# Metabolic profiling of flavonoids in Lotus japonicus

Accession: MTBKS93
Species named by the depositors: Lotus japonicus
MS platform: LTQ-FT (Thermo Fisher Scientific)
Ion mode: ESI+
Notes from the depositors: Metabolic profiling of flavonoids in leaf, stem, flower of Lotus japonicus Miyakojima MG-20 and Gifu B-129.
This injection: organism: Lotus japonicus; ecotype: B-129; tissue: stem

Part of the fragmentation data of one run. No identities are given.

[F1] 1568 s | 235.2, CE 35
85.9 / 100, 86.9 / 6

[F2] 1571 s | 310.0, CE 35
174.9 / 6, 176.9 / 8, 180.1 / 4, 201.9 / 12, 202.9 / 5, 203.9 / 22, 208.0 / 7, 209.0 / 9, 209.9 / 5, 210.1 / 5, 211.0 / 5, 211.2 / 4, 244.0 / 27, 245.0 / 14, 246.0 / 68, 247.0 / 15, 266.9 / 9, 267.9 / 59, 268.9 / 9, 280.9 / 11, 281.9 / 100, 282.8 / 11

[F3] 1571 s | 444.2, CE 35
145.0 / 3, 162.9 / 9, 250.8 / 6, 302.7 / 6, 320.0 / 5, 320.8 / 46, 322.0 / 3, 338.7 / 100, 339.7 / 4, 426.2 / 7, 426.6 / 10, 428.9 / 4

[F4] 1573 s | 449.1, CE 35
287.0 / 100, 288.0 / 15

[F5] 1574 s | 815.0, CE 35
242.0 / 14, 343.9 / 15, 345.9 / 16, 437.9 / 93, 438.8 / 18, 439.7 / 100, 439.9 / 93, 440.6 / 7, 440.9 / 10, 441.9 / 22, 455.3 / 7, 455.7 / 7, 457.3 / 7, 457.5 / 7, 531.9 / 15, 533.9 / 14, 536.0 / 4, 617.1 / 6, 618.9 / 4, 619.2 / 5, 738.1 / 5, 738.9 / 5

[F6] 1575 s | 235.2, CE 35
85.9 / 100, 87.0 / 6

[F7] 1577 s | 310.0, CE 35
174.9 / 4, 176.9 / 8, 201.9 / 12, 202.9 / 7, 203.9 / 21, 207.9 / 5, 208.8 / 6, 209.0 / 7, 210.0 / 4, 211.0 / 3, 224.8 / 5, 243.9 / 30, 245.0 / 20, 246.0 / 59, 247.0 / 16, 266.9 / 12, 267.9 / 56, 269.0 / 5, 281.0 / 12, 282.0 / 100, 283.0 / 12

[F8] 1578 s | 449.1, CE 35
286.9 / 100, 288.0 / 13

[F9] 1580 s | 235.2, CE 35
86.0 / 100, 87.0 / 6

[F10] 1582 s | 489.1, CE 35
309.0 / 6, 327.0 / 13, 471.0 / 100, 472.1 / 13

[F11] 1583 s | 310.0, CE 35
174.9 / 4, 176.9 / 6, 201.8 / 14, 202.9 / 4, 203.8 / 18, 208.0 / 3, 209.0 / 9, 210.1 / 7, 210.9 / 3, 239.9 / 4, 244.0 / 34, 244.9 / 20, 245.9 / 61, 246.9 / 14, 265.8 / 4, 266.8 / 8, 267.8 / 62, 268.8 / 7, 280.8 / 11, 281.0 / 12, 281.9 / 100, 282.9 / 11

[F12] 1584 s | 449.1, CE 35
287.0 / 100, 288.0 / 14

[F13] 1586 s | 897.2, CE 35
287.0 / 42, 449.0 / 100, 471.0 / 4, 489.1 / 18, 490.0 / 5, 733.0 / 4, 878.3 / 4

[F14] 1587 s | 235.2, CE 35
85.9 / 100, 86.9 / 5

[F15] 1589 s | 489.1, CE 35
309.0 / 6, 327.0 / 14, 471.0 / 100, 472.0 / 10

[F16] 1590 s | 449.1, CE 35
287.0 / 100, 288.0 / 15

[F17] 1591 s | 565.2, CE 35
306.9 / 3, 433.0 / 100, 433.9 / 4, 547.0 / 3

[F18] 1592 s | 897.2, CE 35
287.0 / 49, 449.0 / 100, 489.0 / 7

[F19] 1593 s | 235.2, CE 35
85.9 / 100, 87.0 / 7

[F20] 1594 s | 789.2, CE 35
319.0 / 76, 464.9 / 100, 626.8 / 26

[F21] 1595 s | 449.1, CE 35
287.0 / 100, 288.0 / 13

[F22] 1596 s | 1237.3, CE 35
449.0 / 100, 817.0 / 5

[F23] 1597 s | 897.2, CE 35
287.0 / 58, 449.0 / 100, 489.1 / 5

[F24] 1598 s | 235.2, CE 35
86.0 / 100, 87.0 / 6

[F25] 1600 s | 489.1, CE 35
309.0 / 6, 327.0 / 18, 471.0 / 100, 472.0 / 8

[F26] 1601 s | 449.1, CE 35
287.0 / 100, 288.0 / 16

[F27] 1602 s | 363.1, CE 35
230.9 / 5, 248.8 / 5, 327.8 / 5, 344.0 / 3, 346.0 / 100, 347.1 / 13

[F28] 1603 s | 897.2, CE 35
286.9 / 56, 449.0 / 100, 489.0 / 4, 489.3 / 3, 735.1 / 5

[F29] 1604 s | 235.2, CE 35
85.9 / 100, 87.0 / 5

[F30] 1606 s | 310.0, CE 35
174.9 / 6, 176.7 / 7, 176.9 / 6, 201.9 / 9, 202.9 / 4, 203.9 / 22, 207.9 / 6, 209.0 / 6, 209.9 / 4, 210.1 / 3, 211.0 / 4, 243.9 / 27, 244.9 / 16, 245.9 / 65, 246.9 / 17, 266.9 / 6, 267.8 / 56, 268.8 / 4, 269.0 / 4, 281.0 / 15, 281.9 / 100, 282.9 / 8

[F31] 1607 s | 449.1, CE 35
287.0 / 100, 288.0 / 15

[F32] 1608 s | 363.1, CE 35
230.9 / 6, 248.8 / 7, 327.7 / 3, 327.8 / 3, 328.0 / 3, 344.0 / 6, 346.0 / 100, 347.0 / 12

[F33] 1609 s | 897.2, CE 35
287.0 / 45, 449.0 / 100, 471.0 / 4, 489.0 / 8, 489.2 / 9, 490.3 / 3, 721.2 / 5, 732.8 / 3, 735.9 / 3, 746.7 / 4, 747.8 / 4, 767.4 / 3, 780.0 / 3, 878.9 / 4

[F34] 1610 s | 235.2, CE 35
85.9 / 100, 87.0 / 5

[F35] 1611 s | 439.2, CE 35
185.0 / 8, 200.9 / 19, 201.7 / 11, 201.9 / 13, 202.9 / 29, 241.9 / 7, 245.0 / 6, 259.0 / 68, 259.9 / 100, 276.9 / 58, 277.9 / 6, 278.1 / 6, 346.0 / 6, 408.0 / 17, 409.0 / 16, 410.1 / 13, 419.8 / 6, 421.0 / 9, 421.5 / 8, 422.2 / 7, 424.1 / 29, 425.0 / 11

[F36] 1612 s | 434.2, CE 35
162.9 / 4, 237.0 / 29, 255.0 / 62, 287.0 / 6, 303.0 / 9, 398.8 / 100, 415.8 / 5, 416.4 / 12

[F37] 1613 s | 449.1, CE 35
287.0 / 100, 288.0 / 14

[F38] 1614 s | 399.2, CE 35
131.0 / 20, 161.0 / 4, 163.0 / 68, 164.0 / 5, 201.0 / 12, 205.0 / 3, 219.0 / 12, 236.9 / 100, 237.9 / 7

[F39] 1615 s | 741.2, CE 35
271.0 / 100, 272.0 / 7, 417.0 / 89, 417.9 / 8, 455.1 / 4, 578.9 / 39, 579.8 / 4, 580.0 / 4

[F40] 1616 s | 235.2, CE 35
85.9 / 100, 86.9 / 6

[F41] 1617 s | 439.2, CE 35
184.8 / 11, 200.9 / 21, 201.8 / 21, 202.1 / 16, 203.0 / 38, 259.0 / 100, 259.9 / 10, 277.0 / 88, 277.9 / 12, 278.1 / 9, 319.0 / 13, 356.7 / 7, 358.0 / 13, 408.1 / 41, 409.1 / 16, 409.4 / 15, 421.2 / 22, 422.1 / 9, 423.1 / 8, 424.0 / 41, 424.9 / 13, 425.3 / 8

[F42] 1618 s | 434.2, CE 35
237.0 / 24, 255.0 / 61, 398.9 / 100, 416.0 / 5, 416.3 / 11, 416.6 / 11

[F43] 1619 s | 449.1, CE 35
287.0 / 100, 288.0 / 15

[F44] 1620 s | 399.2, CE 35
131.0 / 21, 147.9 / 3, 160.9 / 4, 163.0 / 74, 164.1 / 5, 201.0 / 12, 205.0 / 4, 219.0 / 12, 237.0 / 100, 238.1 / 4

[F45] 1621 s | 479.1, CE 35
317.0 / 100, 318.0 / 14, 386.9 / 4, 387.1 / 3, 437.9 / 8

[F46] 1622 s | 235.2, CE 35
86.0 / 100, 87.0 / 6

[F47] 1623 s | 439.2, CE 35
157.0 / 9, 184.9 / 14, 185.9 / 9, 200.9 / 18, 202.0 / 18, 203.1 / 39, 259.0 / 100, 259.9 / 11, 277.0 / 74, 277.4 / 15, 278.1 / 9, 378.3 / 10, 407.9 / 20, 408.2 / 26, 409.1 / 21, 421.0 / 18, 421.2 / 16, 421.6 / 10, 422.1 / 64, 423.0 / 11, 424.0 / 29, 424.9 / 9

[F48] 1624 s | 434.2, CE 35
237.0 / 21, 255.0 / 30, 398.9 / 100, 399.9 / 3, 416.4 / 3, 416.7 / 3

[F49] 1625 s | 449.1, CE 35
287.0 / 100, 288.0 / 15

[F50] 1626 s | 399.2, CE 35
130.9 / 23, 160.9 / 5, 162.9 / 66, 201.0 / 11, 204.9 / 5, 205.0 / 5, 219.0 / 10, 236.9 / 100, 238.0 / 3

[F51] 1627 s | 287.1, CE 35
136.9 / 50, 157.0 / 33, 160.8 / 27, 161.1 / 45, 174.9 / 42, 189.0 / 25, 213.0 / 100, 214.7 / 24, 230.0 / 25, 230.9 / 68, 240.9 / 47, 241.8 / 48, 242.8 / 36, 244.8 / 21, 250.2 / 23, 258.8 / 30, 259.0 / 29, 266.0 / 33, 269.0 / 29, 270.0 / 39, 286.9 / 31, 287.1 / 44

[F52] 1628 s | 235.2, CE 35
85.9 / 100, 86.9 / 7

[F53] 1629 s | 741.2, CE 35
271.0 / 100, 272.1 / 7, 417.0 / 98, 417.9 / 10, 578.9 / 75, 579.9 / 10

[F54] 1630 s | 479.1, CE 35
317.0 / 100, 318.0 / 15, 437.9 / 9

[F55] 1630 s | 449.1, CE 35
287.0 / 100, 288.0 / 15

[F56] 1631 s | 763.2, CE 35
347.1 / 26, 617.1 / 100, 618.1 / 33, 619.0 / 5

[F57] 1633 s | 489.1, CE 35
309.0 / 6, 327.0 / 18, 471.0 / 100, 472.0 / 21

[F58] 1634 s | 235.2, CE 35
85.9 / 100, 86.9 / 5

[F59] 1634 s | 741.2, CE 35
271.0 / 100, 272.0 / 10, 417.0 / 79, 418.0 / 11, 578.9 / 64, 579.9 / 10

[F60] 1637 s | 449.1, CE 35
287.0 / 100, 288.0 / 13

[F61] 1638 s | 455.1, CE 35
184.8 / 8, 185.0 / 9, 267.0 / 14, 311.0 / 26, 329.0 / 100, 330.0 / 16, 353.0 / 14, 393.0 / 56, 394.0 / 11, 395.0 / 64, 395.8 / 8, 396.0 / 9, 436.7 / 6, 437.0 / 11

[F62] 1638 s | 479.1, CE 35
317.0 / 100, 318.0 / 16, 437.9 / 9

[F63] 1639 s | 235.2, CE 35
86.0 / 100, 87.0 / 7
